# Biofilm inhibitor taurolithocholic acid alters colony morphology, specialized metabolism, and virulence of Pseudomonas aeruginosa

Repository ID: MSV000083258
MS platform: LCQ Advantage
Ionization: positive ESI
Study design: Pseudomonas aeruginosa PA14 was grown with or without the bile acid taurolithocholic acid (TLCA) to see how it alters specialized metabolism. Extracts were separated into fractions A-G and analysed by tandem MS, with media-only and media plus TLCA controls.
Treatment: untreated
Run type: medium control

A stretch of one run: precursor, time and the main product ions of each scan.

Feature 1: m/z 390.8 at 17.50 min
112.5	36
148.9	999
166.6	461
259.5	50
260.4	255
278.6	853

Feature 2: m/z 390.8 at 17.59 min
112.5	41
148.8	999
166.7	543
259.6	71
260.4	198
278.6	871

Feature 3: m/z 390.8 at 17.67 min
112.5	30
148.9	999
166.6	537
260.4	240
278.6	800

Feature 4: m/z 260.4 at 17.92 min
100.7	70
117.6	102
120.9	73
129.7	58
178.6	175
196.7	137
199.7	94
200.7	96
202.8	55
206.5	65
213.9	39
214.7	108
224.7	655
227.9	90
232.3	47
234.9	88
242.6	999

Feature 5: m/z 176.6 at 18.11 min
87.8	97
88.6	999
93.4	47
120.8	52
138.8	39
140.5	57
143.4	41
149.0	111
157.7	21
158.6	688
176.8	456

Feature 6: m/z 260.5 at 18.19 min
126.6	91
168.2	90
184.9	63
215.2	222
222.6	146
224.7	189
232.7	390
242.4	999
243.1	75

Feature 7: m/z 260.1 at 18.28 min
140.8	136
176.2	93
182.8	636
183.9	57
184.6	122
196.8	111
200.7	186
203.7	180
205.9	186
210.8	88
212.2	324
213.4	111
224.6	255
226.6	270
241.8	830
242.6	999
259.7	886
260.3	62

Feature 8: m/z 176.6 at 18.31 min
60.4	204
88.0	111
88.6	999
120.7	41
132.3	36
148.6	59
157.7	26
158.6	649
159.6	116
176.8	657

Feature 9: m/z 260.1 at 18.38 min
130.0	51
154.7	277
158.7	53
182.5	42
184.9	107
196.8	74
203.0	155
210.4	119
213.6	73
217.3	139
224.5	259
232.8	124
241.8	950
242.7	869
259.8	999

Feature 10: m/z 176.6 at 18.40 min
60.5	102
87.3	88
88.6	999
100.5	41
119.9	43
132.7	49
135.0	62
140.8	234
148.8	74
157.5	116
158.4	335
159.6	115
176.8	467

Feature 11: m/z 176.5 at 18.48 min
88.5	421
115.9	25
122.3	94
143.4	38
148.8	42
149.6	56
157.7	49
158.6	999

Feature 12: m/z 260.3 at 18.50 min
104.9	41
135.7	93
148.5	39
162.9	41
170.6	24
176.5	34
184.7	30
186.9	37
199.3	75
210.7	57
215.8	59
224.6	95
227.5	38
232.7	62
242.6	999

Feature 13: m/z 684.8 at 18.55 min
268.9	49
284.7	47
298.1	35
326.0	37
340.7	37
354.8	174
355.8	53
357.9	83
358.6	203
359.5	56
428.2	72
428.8	999
429.7	598
444.6	42
460.9	21
666.6	40
683.2	104
684.8	163

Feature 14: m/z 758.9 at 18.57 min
238.5	55
280.9	165
282.0	112
297.7	105
298.5	999
299.5	206
354.6	88
358.4	113
359.3	84
414.8	69
415.7	61
428.7	540
429.7	208
502.8	752
503.8	611
740.6	109
757.0	61
758.9	97

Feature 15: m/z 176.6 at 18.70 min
88.6	352
130.8	43
132.7	111
140.1	66
145.6	89
146.8	42
149.0	53
157.0	54
157.9	179
158.6	999
159.6	84
160.9	40
174.7	25
176.9	843

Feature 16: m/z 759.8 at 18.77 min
266.8	78
280.8	164
281.9	128
283.0	81
284.6	79
298.5	999
299.6	409
300.4	378
355.8	92
358.4	227
359.6	197
428.7	341
429.7	199
430.7	153
502.7	486
503.7	954
504.7	335
741.5	168

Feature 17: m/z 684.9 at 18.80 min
238.2	25
295.8	23
354.2	28
354.9	76
355.9	54
357.8	32
358.6	153
359.6	54
428.1	27
428.8	999
429.8	686
444.6	51
650.5	32
666.6	86
683.0	42
684.9	123

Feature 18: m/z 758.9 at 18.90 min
266.8	137
280.8	208
281.9	36
297.9	87
298.5	759
299.6	317
312.7	35
354.7	57
358.5	172
359.6	117
414.7	37
428.1	45
428.8	369
429.8	136
502.7	999
503.8	337
740.7	79
758.8	142

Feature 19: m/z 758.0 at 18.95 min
238.4	23
266.8	57
280.9	136
282.5	58
284.6	39
297.6	144
298.5	999
342.1	42
344.5	31
354.8	96
358.2	242
372.3	31
414.8	48
428.8	439
444.7	40
502.7	718
740.6	75
757.8	49

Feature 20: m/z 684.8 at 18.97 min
284.5	33
285.8	39
298.8	31
341.9	26
354.7	124
355.6	26
358.4	201
359.5	128
428.8	999
429.8	559
444.5	45
467.3	21
650.7	28
666.4	59
684.7	117

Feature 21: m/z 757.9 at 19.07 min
222.5	48
266.8	34
268.9	49
280.8	67
282.5	82
297.1	28
297.8	81
298.4	999
354.5	79
358.4	311
414.7	126
428.8	396
432.0	53
502.7	793
676.0	39
700.2	28
738.8	54
757.8	86

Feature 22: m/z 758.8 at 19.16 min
266.7	59
267.5	54
280.8	81
281.9	41
282.7	103
297.4	62
298.4	999
299.5	310
312.7	93
354.7	47
358.4	253
359.3	88
428.8	515
429.8	193
502.7	870
503.7	273
740.6	141
758.9	87

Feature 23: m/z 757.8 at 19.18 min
266.7	196
268.6	38
280.9	111
282.4	67
284.4	50
297.1	137
298.4	999
325.1	77
340.9	43
354.7	87
358.4	414
372.3	45
414.8	120
428.7	499
502.8	658
518.8	61
724.5	58
757.6	161

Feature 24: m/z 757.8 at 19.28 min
266.8	39
268.8	38
280.8	76
282.5	58
284.5	48
296.8	28
298.4	999
312.4	37
354.6	78
356.8	27
357.8	30
358.4	285
415.0	41
428.8	216
446.1	28
502.7	606
518.4	33
740.7	41

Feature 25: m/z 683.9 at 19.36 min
238.5	23
267.0	23
284.6	30
298.6	30
354.7	97
358.3	275
428.8	999
683.9	286

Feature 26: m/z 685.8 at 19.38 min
299.6	57
326.9	30
354.8	108
355.9	54
356.8	56
358.4	145
359.7	163
360.6	79
371.7	28
428.8	641
429.8	999
430.7	673
444.9	40
445.9	53
574.1	66
651.1	75
667.8	81
685.8	108

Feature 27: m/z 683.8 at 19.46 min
224.6	21
268.9	29
284.5	50
325.1	29
354.8	143
357.7	32
358.5	306
428.7	999
444.5	28
488.8	45
683.7	149

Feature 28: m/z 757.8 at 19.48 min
249.0	27
266.7	100
280.9	117
282.5	194
284.9	57
297.2	85
298.4	999
344.4	78
354.6	115
358.5	436
414.5	44
428.7	689
502.7	765
514.8	38
519.6	32
714.0	33
743.0	34
757.8	115

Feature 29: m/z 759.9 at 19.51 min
280.8	321
281.9	150
284.4	148
298.5	943
299.4	503
300.6	297
355.8	137
358.6	168
359.5	286
360.5	165
428.7	478
429.7	518
430.6	247
502.7	774
503.7	999
504.7	639
741.6	234
760.0	119

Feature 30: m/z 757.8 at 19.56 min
266.8	188
280.8	164
281.7	23
282.5	61
297.5	26
298.4	999
344.1	29
354.8	150
358.3	331
368.6	29
414.8	96
428.6	380
502.0	39
502.8	604
711.8	48
740.9	38

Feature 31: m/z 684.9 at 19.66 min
224.5	49
341.8	29
354.7	77
355.8	123
358.4	196
359.5	102
372.5	33
428.8	999
429.8	625
444.7	51
666.4	45
683.0	71
684.9	233

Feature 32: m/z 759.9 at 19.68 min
266.7	90
268.6	75
280.9	187
282.1	112
298.5	855
299.5	430
300.4	252
354.8	75
358.4	100
359.5	135
428.8	390
429.8	267
430.8	188
502.8	771
503.7	999
504.7	399
741.7	150
759.7	137

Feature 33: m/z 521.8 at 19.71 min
239.3	24
297.5	48
333.5	52
351.3	72
365.3	24
394.8	39
395.5	634
407.5	21
408.8	21
409.6	999
475.7	24
521.9	82

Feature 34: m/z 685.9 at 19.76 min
286.7	41
342.7	32
354.7	143
355.7	76
356.8	59
358.4	181
359.4	160
360.5	238
371.7	39
428.8	999
429.7	997
430.8	972
445.7	42
446.8	52
489.7	52
667.6	111
683.8	54
685.7	143

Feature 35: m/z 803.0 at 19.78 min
410.6	165
413.0	173
540.9	415
574.9	283
578.9	255
587.0	86
703.1	127
711.1	82
754.2	999
756.7	44
803.1	87

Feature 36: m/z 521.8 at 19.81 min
221.5	30
253.6	27
279.6	23
297.4	44
333.5	50
347.6	24
350.8	42
351.5	33
365.6	37
369.3	21
377.5	22
394.6	30
395.5	663
407.4	21
408.8	65
409.7	999
459.8	24
521.8	147

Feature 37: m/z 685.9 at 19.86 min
268.8	41
284.6	75
354.8	74
355.8	78
356.9	64
358.6	321
359.6	66
360.5	139
428.8	719
429.8	999
430.7	991
444.8	59
446.0	49
447.1	38
564.6	36
652.7	54
683.9	42
685.8	186

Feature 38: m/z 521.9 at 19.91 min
297.5	83
333.7	88
337.5	22
350.2	30
351.4	55
394.8	40
395.5	608
409.0	197
409.7	999
502.9	23
516.3	29
521.9	124

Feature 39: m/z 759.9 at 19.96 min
280.9	142
282.0	118
298.5	999
299.6	342
300.5	205
355.8	101
358.4	99
359.6	84
360.4	78
428.8	313
429.7	397
430.7	237
445.4	64
502.7	464
503.7	696
504.7	570
741.6	173
759.8	122

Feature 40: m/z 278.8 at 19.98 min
143.7	42
148.8	303
166.5	644
180.5	40
187.6	45
202.7	68
204.4	999
210.8	44
220.9	29
222.0	93
243.4	101
246.4	96
249.5	99
255.8	102
260.9	157
263.5	32
269.2	60
278.7	357

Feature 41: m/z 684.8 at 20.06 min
298.4	45
354.8	79
355.7	52
357.7	44
358.5	182
359.5	72
370.9	28
372.1	23
428.8	999
429.8	366
644.4	21
666.6	39
682.9	43
684.9	129

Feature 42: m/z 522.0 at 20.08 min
287.6	29
333.6	37
380.9	23
391.0	27
394.5	21
395.5	539
409.6	999
478.5	23
521.9	383

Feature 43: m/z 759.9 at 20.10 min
280.9	122
282.2	105
297.8	88
298.5	999
299.5	511
300.4	295
358.4	128
359.6	90
428.8	322
429.7	252
430.8	168
502.7	451
503.7	824
504.8	363
518.6	83
741.6	131
758.1	78
759.8	154

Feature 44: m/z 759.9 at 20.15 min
280.9	103
282.7	183
297.8	119
298.5	999
299.5	499
300.5	255
355.9	156
358.6	240
360.5	135
428.8	468
429.8	495
430.7	220
502.7	518
503.8	899
504.8	408
741.5	150
742.5	104
759.8	107

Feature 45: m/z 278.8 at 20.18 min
80.7	54
112.6	28
148.8	462
165.7	55
166.6	363
180.4	90
181.9	84
202.9	31
204.6	999
213.4	58
230.8	36
243.0	34
249.6	44
250.7	41
260.6	304
263.5	46
264.7	113
278.8	331

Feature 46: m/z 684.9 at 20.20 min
294.7	39
299.3	26
312.3	29
354.9	124
355.7	66
358.4	219
359.4	56
428.8	999
429.8	786
445.7	46
666.5	30
684.8	217

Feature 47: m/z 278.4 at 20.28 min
112.7	125
129.7	169
142.6	106
148.7	269
157.7	220
166.5	262
182.3	100
186.5	132
187.6	84
204.4	999
220.8	398
224.1	207
231.9	152
242.7	100
245.8	256
247.7	95
260.5	719
263.2	521

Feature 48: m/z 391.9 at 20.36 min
112.5	44
148.8	752
166.6	326
258.5	38
259.7	118
260.5	556
278.6	999
279.7	21

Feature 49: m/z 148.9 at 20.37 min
58.5	27
72.8	33
85.7	26
105.1	12
116.5	99
121.0	14
129.9	17
130.7	38
131.8	14
134.6	28
139.1	14
148.8	999

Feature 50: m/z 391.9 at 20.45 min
112.6	53
148.9	771
166.7	276
257.1	20
258.7	37
259.6	107
260.4	613
278.6	999
279.7	30

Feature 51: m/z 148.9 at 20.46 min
72.7	82
100.6	26
104.6	22
115.4	13
116.5	98
121.8	36
129.6	35
130.6	122
131.9	23
134.2	49
148.9	999

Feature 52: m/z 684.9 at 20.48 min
284.4	67
340.9	23
354.7	90
355.9	49
358.5	171
359.4	106
372.4	20
428.7	999
429.8	461
446.4	21
666.6	38
684.8	84

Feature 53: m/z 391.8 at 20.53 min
112.5	53
148.8	596
166.6	251
258.9	66
259.6	32
260.4	538
278.6	999

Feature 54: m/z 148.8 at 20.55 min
115.6	15
116.4	52
121.6	41
129.3	23
130.5	127
131.2	14
132.1	31
148.9	999

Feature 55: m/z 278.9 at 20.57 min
148.8	72
149.8	29
166.6	405
204.4	999
212.5	36
214.4	26
220.0	33
222.5	61
233.3	63
250.2	21
259.8	22
260.7	48
261.8	24
278.8	239

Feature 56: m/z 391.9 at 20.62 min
112.5	49
148.9	624
149.8	22
162.6	20
166.6	308
259.4	82
260.4	594
277.4	37
278.6	999
279.7	46

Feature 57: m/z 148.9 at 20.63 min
73.2	18
100.5	16
104.9	24
113.9	23
115.9	29
116.6	52
119.6	11
120.7	44
129.7	11
130.8	59
131.8	33
134.4	19
135.1	8
148.8	999

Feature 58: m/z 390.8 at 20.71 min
112.6	31
148.8	999
166.0	49
166.7	460
259.8	49
260.5	215
277.8	21
278.6	806

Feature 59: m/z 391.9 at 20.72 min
111.9	26
112.6	67
148.9	637
149.9	21
166.6	265
258.3	31
259.5	81
260.4	659
278.6	999
279.6	29

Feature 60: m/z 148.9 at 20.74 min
60.4	13
72.7	47
85.8	18
92.4	17
104.9	107
116.7	139
121.3	17
122.4	14
130.3	74
134.0	8
134.7	21
138.0	6
148.9	999
